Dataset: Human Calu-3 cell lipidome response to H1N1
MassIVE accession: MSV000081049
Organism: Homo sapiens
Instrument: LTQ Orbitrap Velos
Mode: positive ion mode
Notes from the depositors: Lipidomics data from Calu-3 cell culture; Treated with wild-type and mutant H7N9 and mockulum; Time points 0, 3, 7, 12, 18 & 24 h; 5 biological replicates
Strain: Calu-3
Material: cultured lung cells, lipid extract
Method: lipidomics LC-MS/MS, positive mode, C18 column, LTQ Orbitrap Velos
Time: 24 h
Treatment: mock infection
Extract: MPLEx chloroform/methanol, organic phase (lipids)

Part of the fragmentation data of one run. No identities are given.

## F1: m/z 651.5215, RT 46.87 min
strong (>30%): 184.0709 651.5252
medium (5-30%): 91.0532 93.0688 95.0845 105.0686 107.0842 109.1000 117.0684 119.0842 121.0997 131.0839 133.0996 135.1150 145.0992 149.1306 185.0747 265.2491

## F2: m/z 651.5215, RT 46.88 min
strong (>30%): 175.1407 213.2082 225.2823 339.3439 351.2195 369.3185 527.8033 559.4973 595.3891 634.2449
medium (5-30%): 145.1175 161.1003 184.2153 197.1770 199.2465 201.2589 223.1572 263.2256

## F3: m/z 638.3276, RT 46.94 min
strong (>30%): 184.0708 185.0743 582.2374
medium (5-30%): 186.0749 311.2891 514.4526 526.1768
weak (<5%): 125.0011 133.0847 237.0219 283.2584 295.7832 314.3300 451.8219 525.1763 581.2352 619.9526

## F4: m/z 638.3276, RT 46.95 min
strong (>30%): 514.4691 582.0964
medium (5-30%): 183.8659 286.0801 327.2485 335.4112 492.7533 526.1563 582.8154 612.5875 620.6298 621.2844
weak (<5%): 283.2124 353.4038 361.3483 366.4212 567.1013 594.6288

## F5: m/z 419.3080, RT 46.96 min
strong (>30%): 149.0214
medium (5-30%): 95.0841 123.1157 177.8273
weak (<5%): 110.9640 137.9978 167.0324 183.1441 282.9839 413.0598

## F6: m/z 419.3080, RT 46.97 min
strong (>30%): 131.9053 133.9299 229.8066 269.3115 316.0514 343.4017 344.2661 346.2704 363.2468 401.4514
medium (5-30%): 126.9440 205.0357 282.0436 297.2034 321.2849 367.2074 387.2614 408.6807

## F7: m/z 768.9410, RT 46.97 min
strong (>30%): 184.0708 195.0001
medium (5-30%): 575.4946 597.4758 709.5097
weak (<5%): 100.0944 146.9813 185.0770 397.0390 398.9898 475.8802 579.9412 710.8834 730.7092 732.7450

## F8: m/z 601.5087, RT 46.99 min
strong (>30%): 95.0846 109.1001 121.0998 601.5116
medium (5-30%): 91.0532 93.0689 97.1002 107.0844 119.0842 123.1155 133.0995 135.1153 137.1309 149.1307 161.1307 163.1462 263.2339 265.2494

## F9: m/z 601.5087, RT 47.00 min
strong (>30%): 319.2731 339.2893
medium (5-30%): 135.0407 161.0607 175.1654 239.1352 245.1836 247.2631 263.2163 265.1838 271.2268 289.2187 313.2865 321.2339 327.2512 345.2278 527.5193 545.5569

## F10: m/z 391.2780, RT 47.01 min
strong (>30%): 148.9601 279.1543 373.2985
medium (5-30%): 147.1555 167.0237 168.9525 189.0743 250.8787 260.0721 265.2332 275.0082 277.1263 279.9360 309.2038 315.8062 320.6602 355.3635 374.3771

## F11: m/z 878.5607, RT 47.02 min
strong (>30%): 791.7251 793.6495 819.8119
medium (5-30%): 184.0065 255.0541 287.0717 297.0464 379.9816 630.9464 675.0967 679.6331 695.9353 706.2681 820.4880 835.7211 843.0616 860.3680 861.5653

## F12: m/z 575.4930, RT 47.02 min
strong (>30%): 95.0845 97.1001 109.1000 121.0996 123.1154 135.1153 575.4960
medium (5-30%): 93.0688 97.0638 107.0843 111.1157 137.1309 149.1305 163.1465 219.2080 263.2336 265.2495 313.2702

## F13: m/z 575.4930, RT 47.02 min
strong (>30%): 237.1713 265.1636 313.2349 319.3255 339.3761 501.4929
medium (5-30%): 135.0824 149.0827 219.1958 239.1569 245.1913 247.1553 263.2941 293.2778 311.3033 321.3585 519.4867 557.5641

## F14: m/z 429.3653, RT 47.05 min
strong (>30%): 165.0888 429.3668
medium (5-30%): 98.9831 149.0942 163.1096 175.1094 177.0886 191.1039 205.1195 219.1349 233.1505 401.3363
weak (<5%): 201.1246 247.1662 275.1971 289.2124 303.2281 411.3565

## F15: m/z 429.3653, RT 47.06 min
strong (>30%): 165.0542 318.8809 401.3419 411.3792
medium (5-30%): 163.0911 175.1170 191.0798 205.0934 219.1180 233.1142 289.2232 303.2256
weak (<5%): 149.1812 177.1304 189.1477 201.1222 345.3049 373.4430

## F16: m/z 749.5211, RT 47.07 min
strong (>30%): 184.0671 313.2080 730.7661
medium (5-30%): 314.6902 364.2912 454.8238 491.2720 544.2844 560.7144 616.4736 625.6405 688.6046 691.0950 692.4557 705.6953 722.4369 731.5569 732.6884

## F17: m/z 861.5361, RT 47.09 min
strong (>30%): 602.6781 700.6436 775.8069 803.7905 844.6245 845.5642
medium (5-30%): 489.2863 505.1357 567.0472 580.2842 601.5104 628.4979 677.2930 717.8708 777.6681 786.5464 818.8263 837.3149

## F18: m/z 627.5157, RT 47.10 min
strong (>30%): 339.3078 340.2452 341.3669
medium (5-30%): 156.0516 269.1931 287.1978 345.3811 438.3204 609.3790
weak (<5%): 211.1939 226.1743 321.3380 337.3415 462.4236 509.3352 554.9514 595.0839 605.6148

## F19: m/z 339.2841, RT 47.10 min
strong (>30%): 339.2853
medium (5-30%): 93.0689 95.0845 97.1002 107.0843 109.1000 111.1156 121.0997 123.1155 135.1151 149.1306 163.1463 265.2493
weak (<5%): 97.0638 111.0792 125.0947 177.1614 247.2394

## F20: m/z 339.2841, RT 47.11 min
strong (>30%): 265.2506
medium (5-30%): 79.0717 121.1135 123.1287 135.1430 149.0726 151.0505 163.0639 181.1888 245.1709 247.1853 248.0838 321.3007 328.3587
weak (<5%): 97.1271 139.0326 153.0933 266.2314

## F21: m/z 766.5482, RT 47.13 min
strong (>30%): 625.5477
medium (5-30%): 183.9713 341.2657 707.5208 748.4318 749.5808
weak (<5%): 267.2401 359.3477 375.2601 388.2271 403.3148 406.4382 583.4359 626.3751 668.7063 705.4346 706.4819 708.6406

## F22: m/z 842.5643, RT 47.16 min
strong (>30%): 183.9689 310.0628 442.2376 500.4607 625.6517 639.4077 657.6791 680.4548 768.6428 798.6122 806.5691 824.3906
medium (5-30%): 397.1455 560.8042 682.7443 707.1024 767.3749 784.8491

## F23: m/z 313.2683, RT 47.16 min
strong (>30%): 313.2697
medium (5-30%): 95.0844 109.0999 257.2440
weak (<5%): 91.0534 97.1001 101.0587 103.0739 111.0425 111.1155 117.0896 123.1153 125.1305 129.0529 137.1306 165.1622 221.2240 239.2340

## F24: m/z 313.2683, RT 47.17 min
strong (>30%): 239.2246 257.3105
medium (5-30%): 71.0944 95.1339 97.1246 109.1470 110.9149 125.1361 137.1697 139.0964
weak (<5%): 85.0949 136.0546 149.0934 200.1359 221.1685 235.1997 307.3114

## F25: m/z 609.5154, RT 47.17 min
strong (>30%): 104.1057 184.0708
medium (5-30%): 91.0528 93.0688 95.0846 105.0688 105.1091 117.0693 119.0844 145.0995 185.0746 591.4540
weak (<5%): 131.0845 133.1006 148.1735 252.8550 498.7040 542.0101

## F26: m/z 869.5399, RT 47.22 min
strong (>30%): 609.6439
medium (5-30%): 266.0298 339.3269 367.3964 433.2119 559.4348 604.5504 684.5248 689.7062 718.9214 771.5277 780.4050 809.5409 810.7926 811.7307 850.8853 851.5242
weak (<5%): 610.4028

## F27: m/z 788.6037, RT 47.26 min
strong (>30%): 183.9698 522.3724 770.6737
medium (5-30%): 185.0587 449.2170 475.1853 476.2400 504.4372 603.6851 714.6797 728.5291 729.5491 771.5762
weak (<5%): 432.0717 450.2698 457.3073 647.5670 691.1342

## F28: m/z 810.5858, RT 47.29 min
strong (>30%): 751.5793 792.6366
medium (5-30%): 184.0737 625.5537 750.5579 793.6168
weak (<5%): 207.9697 458.3817 474.3780 496.4424 498.5791 570.4435 627.6684 669.7484 712.7533 723.1748 725.7595 767.5857

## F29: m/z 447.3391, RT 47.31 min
strong (>30%): 141.1317 289.0750
medium (5-30%): 85.0579 99.0933 307.2175
weak (<5%): 148.9066

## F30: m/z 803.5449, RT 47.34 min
strong (>30%): 184.0661 221.9859 472.0977 639.3176 681.5505 702.5455 743.5419 785.4937 786.5905
medium (5-30%): 164.9348 185.1748 382.1005 441.2845 463.2036 518.5944 646.5862 716.9636 769.7349

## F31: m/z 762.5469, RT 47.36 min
strong (>30%): 184.0708 339.2849 603.5264 621.5364
medium (5-30%): 185.0742 247.2388 265.2491
weak (<5%): 95.0845 97.1001 109.1000 111.1155 121.0997 123.1154 124.9983 135.1150 149.1305 308.2911 577.5043

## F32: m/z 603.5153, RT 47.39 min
strong (>30%): 603.5197
medium (5-30%): 93.0688 95.0845 97.1001 107.0843 109.1000 121.0998 123.1154 163.1462
weak (<5%): 96.0878 110.1034 111.1154 135.1152 137.1305 149.1301 164.1493 240.2367 265.2497

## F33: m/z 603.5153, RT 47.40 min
strong (>30%): 233.7818 263.1157 265.2970 267.1926 290.2943 313.3513 319.3140 320.2661 339.2995 340.3889 341.3607 345.1514 346.2315 347.2939 547.5483
medium (5-30%): 145.1362 314.3216 321.2500

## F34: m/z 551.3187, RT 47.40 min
strong (>30%): 327.0739 383.1361 439.1974
weak (<5%): 147.1149 251.0434 495.2602

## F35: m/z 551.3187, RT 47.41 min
strong (>30%): 495.2643
medium (5-30%): 439.1682
weak (<5%): 495.8695 533.5237

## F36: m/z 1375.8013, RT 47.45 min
strong (>30%): 454.4197 603.1899 710.0902 715.0143 738.0858 791.6281 849.5939 937.1390 1010.9094 1145.8966 1175.3939 1263.0004 1264.0626 1312.2715 1313.6486 1331.1443 1358.1526 1365.6136

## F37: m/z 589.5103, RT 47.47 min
strong (>30%): 95.0845 97.1001 109.0999 121.0997 135.1152 149.1306 589.5106
medium (5-30%): 93.0688 107.0843 111.1157 123.1154 137.1308 151.1462 163.1462 233.2228 247.2388 251.2339 265.2488

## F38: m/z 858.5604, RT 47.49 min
strong (>30%): 184.0125 283.0427 597.5164 598.5323 659.5804 799.4871 840.8550
medium (5-30%): 283.9641 367.4207 504.4123 576.6498 603.5156 631.3604 673.6376 697.5663 778.0469 798.4895 826.6511

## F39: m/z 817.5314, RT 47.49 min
strong (>30%): 184.0706
medium (5-30%): 111.0425 124.9973 185.0739 198.9708 219.1713 283.0148 327.2486 328.2511
weak (<5%): 129.0529 162.1956 166.9728 169.0826 337.1029 443.7463 528.9544 538.1642 790.9339

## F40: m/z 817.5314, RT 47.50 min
strong (>30%): 283.0724 535.5835
medium (5-30%): 165.0340 184.0716 199.2205 309.2294 328.3314 374.7709 431.2679 534.8448 598.3977 624.0781 677.3445 702.8556 757.4447 758.5289 762.3806 773.1294

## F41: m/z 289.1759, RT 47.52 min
strong (>30%): 261.2722 271.1957
medium (5-30%): 138.0391 149.0713 159.1703 165.1253 171.0575 175.0912 177.1708 203.2214 205.0736 207.1526 237.1545 244.2945 245.0345 253.1621 254.7344 273.2671

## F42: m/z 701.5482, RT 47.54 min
strong (>30%): 183.9995
medium (5-30%): 184.9961 684.5540
weak (<5%): 484.2671 643.4451

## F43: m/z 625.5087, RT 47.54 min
strong (>30%): 91.0531 93.0687 95.0844 105.0687 107.0841 109.0999 119.0842 121.0996 133.0996 135.1150 339.2849 341.3006 625.5101
medium (5-30%): 97.1000 117.0686 123.1152 131.0842 203.1764

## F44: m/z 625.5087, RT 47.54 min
strong (>30%): 339.2731 341.2654
medium (5-30%): 269.2430
weak (<5%): 147.0672 185.0742 199.1292 203.1530 241.0811 265.2302 267.2814 285.2576 313.3909 337.2088 343.3372 361.4286 503.6090 551.5898 607.5627

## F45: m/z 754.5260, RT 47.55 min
strong (>30%): 184.0734 693.5002 695.4393 736.0387
medium (5-30%): 165.0900 301.2815 364.0321 425.3447 472.3865 501.6622 619.7368 621.7788 651.6337 654.1935 666.9852 681.3107 692.4087 696.3912

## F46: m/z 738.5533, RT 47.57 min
strong (>30%): 184.0229 265.2277 303.3209 447.3765 457.0373 475.3317 482.4113 640.4556 679.6469 712.8297 720.1274
medium (5-30%): 237.1097 321.2460 401.0731 511.5173 603.5458 680.5759 720.8973

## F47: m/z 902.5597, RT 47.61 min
strong (>30%): 902.5493
medium (5-30%): 603.3524 647.6658 719.6637 724.7114 748.0197 770.6263 865.6605 885.0692 885.8230
weak (<5%): 287.0982 294.9027 322.2565 369.2847 372.1080 444.6721 866.7714 900.0096

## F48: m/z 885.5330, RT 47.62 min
strong (>30%): 184.0707 283.0150
medium (5-30%): 185.0747 284.0185 285.0193 341.2430 602.5129 603.5192 625.5067
weak (<5%): 152.0875 172.1129 265.0045 300.8889 313.2678 341.3029 369.2771 601.5129 643.5247

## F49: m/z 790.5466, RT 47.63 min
strong (>30%): 183.9810 605.6246 772.6163
medium (5-30%): 476.2711 483.3445 504.1263 591.5081 649.3224 731.5343 745.9115 747.5613 755.7980 773.5776
weak (<5%): 401.3738 435.4206 523.6115 678.7755 692.5942

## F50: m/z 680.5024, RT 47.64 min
strong (>30%): 184.0709
medium (5-30%): 185.0744 186.0751
weak (<5%): 124.9982

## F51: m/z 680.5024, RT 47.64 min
strong (>30%): 184.0197 185.0938 309.3036 397.1431 475.5711 500.5277 663.4678
medium (5-30%): 186.0295 262.2725 318.8084 401.0486 412.2670 489.3595 558.4057 563.4050 624.5023 638.6063 662.4356

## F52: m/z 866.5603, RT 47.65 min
strong (>30%): 648.3717 681.6155 807.7623 848.6224
medium (5-30%): 300.3385 509.2744 534.8912 585.7841 603.6247 630.3705 632.5229 656.8157 762.3021 805.9583 808.9832 816.7794 838.4749 849.6256

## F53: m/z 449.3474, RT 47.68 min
strong (>30%): 141.0178 142.1094 290.1129 291.0727
medium (5-30%): 143.0924 150.0452 289.1723 308.1790 309.2470 391.3597 393.1276 431.3812
weak (<5%): 149.1172 151.0584 307.2635 407.2093 413.3781 419.1006

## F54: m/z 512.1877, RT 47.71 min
strong (>30%): 138.0531 168.0633 186.0735 204.0838
medium (5-30%): 126.0534 144.0636
weak (<5%): 96.0433 97.0266 98.0586 109.0272 127.0373 366.1346

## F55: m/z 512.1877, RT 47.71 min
strong (>30%): 204.0389 366.1046
medium (5-30%): 138.0158 168.1153 350.1600
weak (<5%): 126.0022 144.0349 186.0265 205.0063 347.9987 366.8721 448.2434 494.5499

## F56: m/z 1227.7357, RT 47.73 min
strong (>30%): 255.9539 539.7263 570.5265 652.3045 686.3208 790.7455 802.9568 856.7649 874.2815 944.8727 970.3717 1046.0441 1050.1617 1091.2938 1102.7843 1149.9829 1191.9679 1211.0284

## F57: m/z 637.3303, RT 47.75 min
strong (>30%): 431.1689 637.3328
medium (5-30%): 184.0707 281.1261 311.1364 337.1882 367.1984 375.1071 385.2084 525.1703 581.2334
weak (<5%): 185.0746 229.0961 243.0148 255.0745 337.0192 353.1833 393.0819

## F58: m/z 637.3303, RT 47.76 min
strong (>30%): 375.1829 431.2330 581.3679
medium (5-30%): 491.3869 525.4039 557.5159
weak (<5%): 158.9645 268.2502 281.1912 309.8587 345.1589 355.2376 361.1442 371.2557 401.2954 512.8340 539.6287 608.5435

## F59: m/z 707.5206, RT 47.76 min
strong (>30%): 184.0709 185.0744
medium (5-30%): 186.0751
weak (<5%): 124.9981 187.0788 707.5149

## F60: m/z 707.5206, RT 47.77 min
strong (>30%): 183.9902 185.0177
medium (5-30%): 186.0193 187.0468 633.8539
weak (<5%): 451.4052 483.3303 566.6382 663.5037 689.6958 698.1857

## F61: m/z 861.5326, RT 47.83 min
strong (>30%): 789.8700 843.5516
medium (5-30%): 184.0127 316.8342 518.0236 521.3677 523.2871 620.3635 657.3247 665.2648 675.9552 676.6034 683.6417 699.3757 723.9860 776.6400 802.6083 844.9746

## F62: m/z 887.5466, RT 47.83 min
strong (>30%): 184.0708
medium (5-30%): 185.0738 345.2675 627.5241
weak (<5%): 159.9202 210.2236 235.2292 236.1478 363.6703 363.7579 663.5312 743.9910 745.6218 846.3723

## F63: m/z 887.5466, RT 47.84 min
strong (>30%): 627.6210
medium (5-30%): 625.7236 759.9470 869.6494
weak (<5%): 185.1537 284.9793 467.5175 505.4583 531.3066 626.7354 670.2297 688.7217 719.6978 723.5941 800.6255 802.7374 813.4995 827.4462

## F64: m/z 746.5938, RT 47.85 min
strong (>30%): 184.0813
medium (5-30%): 339.2826 391.3746 395.3784 478.2646 483.2922 503.1865 530.8511 534.5365 541.8398 556.6776 626.1809 635.0507 655.4619 670.0295 670.8425 700.6473 728.6505

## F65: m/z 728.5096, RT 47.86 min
strong (>30%): 184.0066 669.4348
medium (5-30%): 511.4708 668.5183 670.5740 687.4100 711.3654
weak (<5%): 185.1287 340.2864 488.2935 525.4650 544.5483 545.4940 560.2999 630.4951 643.5001 686.5699 714.4504

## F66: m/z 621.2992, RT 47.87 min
strong (>30%): 621.3015
medium (5-30%): 159.0784 215.1401 223.0488 271.2021 279.1108 335.1730 433.1485 453.1174 509.1781
weak (<5%): 147.1156 193.0390 213.1608 243.1712 244.9946 377.0849 397.0557 565.2398

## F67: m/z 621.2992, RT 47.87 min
strong (>30%): 433.1177 509.2547 565.3579 621.3076
medium (5-30%): 241.1913 271.2811 279.1658 295.2100 335.2578 339.0386 351.1088 453.2447 605.8710
weak (<5%): 293.6817 434.2635 467.7836 553.7233 566.2670

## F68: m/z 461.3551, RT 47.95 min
strong (>30%): 167.1593 225.1468 289.2416 307.2915 321.3089 398.1417 403.3546 425.3531 443.4487 444.2142
medium (5-30%): 99.0910 175.8882 279.1231 305.3729 384.2410 417.1945 445.3710 456.0713

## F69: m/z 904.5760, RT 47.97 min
strong (>30%): 286.8976 705.4524 819.7234 886.7935 887.7094
medium (5-30%): 419.2444 500.6111 547.8130 561.8319 596.5577 605.5425 609.2268 613.5406 615.2936 745.3945 845.2999 869.2423 885.8485

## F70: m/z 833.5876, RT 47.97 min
strong (>30%): 184.0708
medium (5-30%): 185.0748 207.9951 283.0148
weak (<5%): 122.8360 199.7847 220.7988 224.1692 401.2434 454.6703 477.1661 504.2904 670.8718 735.8143

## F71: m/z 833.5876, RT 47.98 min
strong (>30%): 495.4500 648.6850 746.6428 815.5748 833.5865
medium (5-30%): 184.1888 282.9711 337.2015 354.8929 356.0688 483.2383 517.3124 569.3422 679.4961 735.6660 758.7096 774.8047 775.8129

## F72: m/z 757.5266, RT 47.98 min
strong (>30%): 184.0709 339.2852
medium (5-30%): 149.0428 155.0085 185.0745 186.0751 195.0008
weak (<5%): 95.0844 98.9831 104.1047 109.1003 124.9987 135.1165 247.2377 265.2491 415.0361 689.6589 749.3251

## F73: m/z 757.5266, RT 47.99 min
strong (>30%): 339.2752 739.7360
medium (5-30%): 184.0875 265.2215 419.3379 519.2075 738.9943 740.6898
weak (<5%): 513.4453 520.1814 521.5673 539.7073 607.6677 665.5103 671.3771 683.5404 701.5068 718.8512

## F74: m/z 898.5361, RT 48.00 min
strong (>30%): 638.6216 704.5778 880.6825 881.8438
medium (5-30%): 291.0934 411.4324 436.4180 582.5018 637.7816 662.5298 781.6738 822.5433 839.4240 840.3589 841.0204 863.6260 882.7098 890.0607
